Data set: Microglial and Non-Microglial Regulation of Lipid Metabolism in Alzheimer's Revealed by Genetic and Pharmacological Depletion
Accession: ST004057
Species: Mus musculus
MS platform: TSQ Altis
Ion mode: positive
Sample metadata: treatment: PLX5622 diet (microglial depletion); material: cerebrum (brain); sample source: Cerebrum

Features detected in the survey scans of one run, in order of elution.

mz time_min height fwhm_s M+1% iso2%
613.4 0.63 4.1e5 18 - -
894.7 0.63 3.7e5 17 - -
965.7 0.63 3.2e5 16 - -
909.2 0.63 2.8e5 19 - -
954.2 0.63 2.8e5 20 - -
665.2 0.63 2.6e5 280 - -
865.2 0.65 4.6e5 6 - -
964.3 0.65 2.8e5 266 - -
972.5 0.67 3.3e5 43 - -
974.6 0.67 3.1e5 26 - -
991.3 0.67 3.0e5 26 - -
958.5 0.67 2.9e5 30 - -
982.6 0.67 2.8e5 279 - -
923.0 0.67 2.7e5 18 - -
634.7 0.68 2.9e5 271 - -
889.4 0.68 2.9e5 16 - -
942.9 0.70 5.4e5 15 - -
826.2 0.70 4.4e5 7 - -
941.7 0.70 3.7e5 288 - -
959.6 0.70 2.9e5 7 - -
946.5 0.70 2.8e5 11 - -
961.8 0.70 2.7e5 264 - -
990.4 0.70 2.6e5 7 - -
689.4 0.72 6.2e5 272 - -
963.3 0.72 3.1e5 26 - -
998.0 0.72 2.9e5 31 - -
977.3 0.72 2.8e5 262 - -
897.6 0.73 6.7e5 14 - -
660.6 0.73 4.0e5 9 - -
583.5 0.73 3.0e5 11 - -
902.8 0.75 3.7e5 275 - -
879.8 0.75 3.4e5 7 - -
959.9 0.75 2.8e5 259 - -
896.6 0.77 4.2e5 286 - -
728.7 0.77 3.9e5 261 - -
983.5 0.77 3.1e5 282 - -
937.9 0.77 2.8e5 262 91 -
958.1 0.77 2.8e5 27 - -
987.7 0.77 2.7e5 257 - -
709.3 0.78 3.5e5 12 - -
963.8 0.78 3.4e5 280 - -
844.7 0.80 5.8e5 291 - -
825.6 0.80 5.8e5 271 - -
561.5 0.80 4.3e5 13 - -
869.3 0.80 4.0e5 8 - -
866.7 0.80 3.5e5 269 - -
599.9 0.80 3.1e5 13 - -
923.5 0.80 3.1e5 11 - -
649.0 0.80 2.7e5 15 - -
987.1 0.80 2.6e5 262 - -
749.3 0.82 9.0e5 276 - -
881.6 0.82 4.8e5 268 - -
625.4 0.82 3.6e5 30 - -
904.6 0.82 3.3e5 294 89 -
566.1 0.82 3.2e5 12 - -
906.5 0.82 3.0e5 29 - -
954.7 0.82 3.0e5 280 - -
920.6 0.82 3.0e5 36 - -
564.9 0.82 2.9e5 11 - -
968.3 0.82 2.8e5 257 - -
878.6 0.83 4.2e5 256 - -
944.8 0.83 3.6e5 276 - -
702.7 0.83 3.5e5 255 - -
873.3 0.83 3.5e5 18 - -
970.2 0.83 3.5e5 11 - -
940.1 0.83 3.1e5 277 - -
978.1 0.83 2.9e5 283 - -
962.7 0.83 2.9e5 264 - -
948.5 0.83 2.8e5 266 - -
947.4 0.83 2.8e5 12 - -
570.3 0.83 2.8e5 36 - -
689.9 0.85 4.4e5 7 - -
966.2 0.85 3.9e5 6 - -
969.7 0.85 3.7e5 260 - -
870.1 0.85 3.4e5 261 - -
940.9 0.85 3.0e5 283 - -
897.1 0.85 3.0e5 260 - -
995.3 0.85 2.7e5 277 - -
869.6 0.87 4.1e5 258 - -
721.1 0.87 3.6e5 8 - -
992.2 0.87 3.1e5 259 - -
919.8 0.87 3.1e5 265 - -
667.0 0.87 3.1e5 11 - -
926.9 0.87 2.9e5 257 - -
827.7 0.89 5.4e5 257 - -
868.6 0.89 3.9e5 286 - -
945.2 0.89 3.6e5 11 - -
928.2 0.89 3.6e5 14 76 -
908.3 0.89 3.5e5 6 - -
927.5 0.89 3.4e5 17 - -
901.8 0.89 3.2e5 268 - -
996.7 0.89 3.1e5 259 - -
910.0 0.89 3.0e5 263 - -
955.7 0.89 2.9e5 263 - -
952.6 0.89 2.8e5 12 - -
990.8 0.89 2.7e5 276 - -
707.3 0.90 4.5e5 256 - -
715.1 0.90 3.7e5 10 - -
894.7 0.90 3.1e5 268 - -
989.4 0.90 2.9e5 253 - -
984.0 0.90 2.8e5 263 - -
978.7 0.90 2.7e5 258 - -
748.9 0.92 5.5e5 255 - -
727.4 0.92 4.6e5 6 - -
945.9 0.92 4.4e5 15 - -
916.0 0.92 4.0e5 249 - -
728.2 0.92 3.8e5 9 - -
750.9 0.92 3.5e5 253 - -
893.8 0.92 3.3e5 255 - -
917.8 0.92 3.1e5 267 - -
926.0 0.92 3.0e5 267 - -
930.0 0.92 2.8e5 254 - -
858.0 0.92 2.8e5 252 - -
523.0 0.92 2.8e5 7 - -
924.5 0.92 2.6e5 255 - -
960.9 0.92 2.6e5 255 - -
855.8 0.94 4.4e5 4 - -
898.2 0.94 4.3e5 268 - -
884.3 0.94 3.4e5 254 78 -
932.2 0.94 3.3e5 251 59 -
998.9 0.94 3.1e5 256 - -
882.2 0.94 2.9e5 251 - -
902.4 0.94 2.8e5 253 - -
961.5 0.94 2.7e5 254 - -
628.7 0.94 2.7e5 259 - -
914.6 0.95 4.1e5 262 - -
872.7 0.95 3.9e5 297 - -
912.2 0.95 3.4e5 266 - -
972.9 0.95 3.3e5 259 - -
991.7 0.95 3.2e5 250 - -
888.1 0.95 3.0e5 248 - -
965.7 0.95 2.9e5 249 - -
880.9 0.95 2.8e5 8 - -
876.1 0.95 2.8e5 256 - -
993.6 0.95 2.8e5 252 - -
979.1 0.95 2.7e5 283 - -
975.3 0.95 2.7e5 294 91 -
668.6 0.95 2.6e5 257 - -
943.9 0.97 3.6e5 251 - -
929.7 0.97 3.6e5 255 - -
950.4 0.97 3.2e5 256 - -
921.6 0.97 2.9e5 259 - -
919.1 0.97 2.7e5 17 - -
951.8 0.97 2.7e5 261 - -
997.6 0.97 2.5e5 253 - -
690.0 0.99 3.5e5 251 - -
887.5 0.99 3.3e5 250 - -
927.7 0.99 3.0e5 252 - -
959.1 0.99 3.0e5 276 - -
917.4 0.99 2.8e5 261 - -
985.2 0.99 2.8e5 247 99 -
574.7 0.99 2.7e5 6 - -
907.5 0.99 2.7e5 250 - -
909.4 0.99 2.7e5 245 - -
955.3 0.99 2.7e5 259 88 -
894.3 0.99 2.6e5 251 - -
999.4 0.99 2.6e5 250 - -
750.3 1.00 8.7e5 253 - -
677.2 1.00 4.1e5 248 - -
895.6 1.00 3.7e5 256 - -
912.7 1.00 3.1e5 263 - -
615.7 1.00 3.0e5 245 - -
932.8 1.00 3.0e5 268 - -
668.0 1.00 2.9e5 245 - -
974.3 1.00 2.6e5 263 - -
720.6 1.00 2.5e5 251 - -
609.2 5.02 2.9e5 265 - -
874.3 5.04 3.1e5 253 - -
601.7 5.04 2.8e5 5 - -
920.7 5.04 2.8e5 261 - -
976.7 5.04 2.7e5 264 - -
925.7 5.05 2.8e5 247 - -
904.1 5.05 2.8e5 245 - -
868.0 5.05 2.7e5 6 - -
922.0 5.08 2.7e5 6 - -
825.2 5.09 4.0e5 9 - -
899.1 5.09 3.9e5 8 - -
676.6 5.09 3.7e5 11 - -
672.2 5.09 2.8e5 8 - -
617.1 5.09 2.7e5 247 - -
905.7 5.09 2.6e5 22 - -
667.0 5.09 2.5e5 6 - -
906.8 5.10 3.2e5 6 - -
635.6 5.12 3.0e5 4 - -
651.2 5.13 3.0e5 255 - -
880.8 5.13 2.9e5 7 - -
729.2 5.14 3.1e5 3 - -
823.1 5.16 4.7e5 7 - -
730.9 5.16 3.5e5 10 - -
691.3 5.16 3.1e5 6 - -
907.7 5.16 2.6e5 9 - -
886.3 5.16 2.5e5 254 - -
707.5 5.17 3.6e5 30 - -
942.2 5.17 3.0e5 10 - -
934.6 5.17 2.6e5 19 85 -
687.2 5.18 3.2e5 15 - -
688.0 5.18 2.9e5 7 - -
806.6 5.20 1.1e6 23 - -
913.0 5.20 3.0e5 10 - -
714.2 5.20 2.7e5 12 - -
